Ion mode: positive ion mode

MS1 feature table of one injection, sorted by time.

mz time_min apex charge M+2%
787.8 125.53 2.9e5 - -
832.4 125.53 2.7e5 - -
770.5 125.53 2.7e5 - -
1291.6 125.53 2.5e5 - -
573.7 125.53 2.5e5 - -
398.3 125.53 2.2e5 - -
831.4 125.53 2.2e5 - -
363.3 125.53 2.2e5 - -
1243.2 125.53 2.1e5 - -
1139.5 125.53 2.1e5 - -
397.3 125.57 4.1e5 - -
441.5 125.57 3.9e5 - -
972.2 125.57 3.6e5 - -
790.8 125.57 3.6e5 - -
771.9 125.57 3.6e5 - -
1170.7 125.57 3.4e5 - -
924.7 125.57 3.4e5 - -
683.5 125.57 3.3e5 - -
370.4 125.57 3.0e5 - -
906.7 125.57 2.6e5 - -
709.9 125.57 2.6e5 - -
1048.9 125.57 2.5e5 - -
964.8 125.57 2.3e5 - -
496.6 125.57 2.2e5 - -
727.9 125.57 2.1e5 - -
1231.9 125.57 1.9e5 - -
376.2 125.61 4.1e5 - -
689.7 125.61 3.4e5 - -
423.4 125.61 3.3e5 - -
430.0 125.61 3.1e5 - -
574.6 125.61 2.8e5 - -
837.5 125.61 2.8e5 - -
670.4 125.61 2.6e5 - -
813.8 125.61 2.6e5 - -
1246.3 125.61 2.5e5 - -
494.8 125.61 2.5e5 - -
854.2 125.61 2.4e5 - -
792.4 125.61 2.4e5 - -
1244.8 125.61 2.2e5 - -
991.7 125.61 2.0e5 - -
